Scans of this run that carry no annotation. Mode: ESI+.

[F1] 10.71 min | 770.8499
| m/z | rel. int. |
|---|---|
| 158.9636 | 57 |
| 294.9378 | 7 |
| 362.9253 | 100 |
| 363.9281 | 7 |
| 430.9126 | 21 |
| 767.1334 | 10 |
| 768.1366 | 6 |
| 769.1329 | 4 |

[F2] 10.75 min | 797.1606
| m/z | rel. int. |
|---|---|
| 107.9667 | 1 |
| 112.8937 | 1 |
| 120.9865 | 17 |
| 158.9626 | 3 |
| 256.9601 | 1 |
| 324.9497 | 1 |
| 352.8968 | 1 |
| 362.9254 | 1 |
| 392.9361 | 8 |
| 393.9397 | 1 |
| 430.9128 | 3 |
| 528.9065 | 1 |
| 797.1611 | 100 |

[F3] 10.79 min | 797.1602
| m/z | rel. int. |
|---|---|
| 120.9861 | 40 |
| 158.9625 | 5 |
| 178.9931 | 2 |
| 184.8883 | 2 |
| 184.9783 | 2 |
| 256.9603 | 3 |
| 324.9510 | 4 |
| 352.8960 | 4 |
| 362.9258 | 7 |
| 392.9362 | 19 |
| 430.9109 | 4 |
| 797.1616 | 100 |

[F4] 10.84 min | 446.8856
| m/z | rel. int. |
|---|---|
| 158.9642 | 5 |
| 174.0129 | 5 |
| 174.9374 | 100 |
| 176.9355 | 6 |
| 178.9919 | 13 |
| 443.3326 | 12 |
| 444.3347 | 5 |

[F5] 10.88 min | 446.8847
| m/z | rel. int. |
|---|---|
| 107.9663 | 4 |
| 120.9864 | 7 |
| 158.9634 | 8 |
| 174.9373 | 100 |
| 176.9354 | 7 |
| 178.9924 | 14 |
| 443.3337 | 13 |
| 444.3354 | 4 |

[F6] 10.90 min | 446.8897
| m/z | rel. int. |
|---|---|
| 120.9863 | 7 |
| 133.0853 | 5 |
| 158.9639 | 5 |
| 174.9372 | 100 |
| 176.9359 | 9 |
| 178.9921 | 15 |
| 443.3322 | 9 |
| 444.3370 | 6 |

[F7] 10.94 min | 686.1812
| m/z | rel. int. |
|---|---|
| 207.0318 | 19 |
| 223.0632 | 40 |
| 225.0423 | 37 |
| 266.9982 | 18 |
| 281.0500 | 51 |
| 282.0511 | 11 |
| 285.0092 | 23 |
| 297.0816 | 33 |
| 299.0613 | 39 |
| 300.0628 | 11 |
| 355.0691 | 86 |
| 356.0695 | 30 |
| 357.0668 | 13 |
| 371.1004 | 100 |
| 372.1007 | 31 |
| 373.0969 | 15 |
| 429.0873 | 22 |
| 686.1807 | 50 |

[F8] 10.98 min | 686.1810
| m/z | rel. int. |
|---|---|
| 207.0321 | 23 |
| 223.0633 | 44 |
| 225.0424 | 39 |
| 266.9987 | 18 |
| 281.0510 | 42 |
| 282.0503 | 13 |
| 285.0095 | 23 |
| 297.0820 | 35 |
| 299.0615 | 44 |
| 300.0615 | 16 |
| 355.0695 | 84 |
| 356.0701 | 32 |
| 357.0673 | 20 |
| 371.1004 | 100 |
| 372.1004 | 33 |
| 373.0993 | 13 |
| 429.0877 | 25 |
| 686.1807 | 44 |

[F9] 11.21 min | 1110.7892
| m/z | rel. int. |
|---|---|
| 120.9865 | 6 |
| 158.9633 | 100 |
| 294.9383 | 8 |
| 316.9830 | 6 |
| 320.8654 | 4 |
| 362.9255 | 6 |
| 430.9124 | 98 |
| 431.9167 | 7 |
| 566.8870 | 22 |
| 702.8615 | 28 |
| 838.8375 | 20 |

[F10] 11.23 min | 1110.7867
| m/z | rel. int. |
|---|---|
| 120.9863 | 5 |
| 158.9634 | 100 |
| 159.9670 | 5 |
| 184.8894 | 5 |
| 320.8625 | 4 |
| 430.9129 | 65 |
| 431.9160 | 6 |
| 566.8873 | 20 |
| 702.8615 | 18 |
| 838.8369 | 16 |

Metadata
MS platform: Bruker maXis II
Run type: blank
Study: Lupine rhizosphere culture collection - Streptomyces sp. S29 coculture dataset
